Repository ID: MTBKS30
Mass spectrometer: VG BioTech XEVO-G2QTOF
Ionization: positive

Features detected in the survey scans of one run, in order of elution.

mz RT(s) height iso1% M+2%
432.927 51 4.0e2 - -
222.029 52 6.4e2 - -
116.034 52 5.9e2 - -
337.859 52 5.3e2 - -
173.128 52 5.1e2 - -
160.098 52 3.3e2 - -
366.962 52 2.8e2 - -
342.102 52 3.9e2 - -
160.093 52 3.3e2 - -
176.894 52 4.4e2 - -
225.967 52 3.9e2 - -
383.076 52 3.1e2 - -
133.060 52 3.0e2 - -
348.786 52 2.9e2 - -
345.892 52 2.8e2 - -
310.829 52 6.0e2 - -
221.041 52 3.2e2 - -
472.879 52 3.9e2 - -
394.974 52 2.8e2 - -
446.768 52 2.8e2 - -
423.941 53 2.7e2 - -
132.054 53 3.3e2 - -
261.034 53 4.2e2 - -
145.049 53 2.9e2 - -
258.111 53 6.6e2 - -
252.015 53 5.5e2 - -
247.060 53 4.2e2 - -
472.837 53 4.1e2 - -
134.081 53 4.1e2 - -
286.138 53 3.7e2 - -
285.016 53 3.2e2 - -
132.112 53 2.9e2 - -
97.028 54 4.0e2 - -
177.109 54 3.7e2 - -
70.064 54 3.1e2 - -
203.053 54 3.0e2 - -
130.967 54 3.0e2 - -
118.086 54 5.6e2 - -
204.086 54 3.0e2 - -
305.967 54 4.1e2 24 -
259.902 55 3.6e2 - -
254.153 55 3.2e2 - -
109.028 55 4.0e2 - -
331.962 55 3.7e2 19 -
261.035 55 3.4e2 - -
130.966 55 6.3e2 - -
353.082 55 5.9e2 - -
160.096 55 4.8e2 - -
158.962 55 4.6e2 - -
111.042 55 3.7e2 - -
114.971 55 3.2e2 - -
128.950 56 4.9e2 - -
323.075 56 4.7e2 - -
160.099 56 4.1e2 - -
335.980 56 3.7e2 - -
149.061 56 2.8e2 - -
353.090 56 3.4e2 - -
517.002 56 2.7e2 - -
490.169 56 5.9e2 - -
157.013 56 3.5e2 - -
187.001 56 4.9e2 - -
115.038 56 4.0e2 - -
95.049 56 3.8e2 - -
141.959 56 3.7e2 - -
293.062 56 3.4e2 - -
495.025 56 3.2e2 - -
106.050 56 3.1e2 - -
111.044 56 7.1e2 - -
69.033 56 5.4e2 - -
147.066 56 7.0e2 - -
160.095 56 3.3e2 - -
186.996 56 3.3e2 - -
414.048 56 5.9e2 - -
738.154 56 4.1e2 - -
294.005 56 5.8e2 - -
426.157 56 4.7e2 34 -
162.076 56 3.1e2 - -
149.063 57 5.1e2 - -
163.062 57 5.1e2 - -
131.033 57 3.4e2 - -
301.055 57 3.3e2 - -
323.976 57 2.8e2 - -
410.014 57 6.1e2 41 -
97.028 57 5.7e2 - -
233.982 57 4.8e2 - -
187.108 57 3.8e2 - -
109.028 57 3.2e2 - -
225.014 57 2.7e2 - -
497.083 57 6.7e2 - -
426.163 57 5.9e2 - -
307.086 57 3.9e2 - -
150.075 57 3.0e2 - -
613.157 57 5.6e2 - -
495.063 57 5.3e2 - -
113.021 57 4.8e2 - -
576.102 57 4.4e2 - -
276.119 57 4.3e2 - -
204.082 57 3.7e2 - -
384.082 57 3.5e2 - -
219.097 57 3.4e2 - -
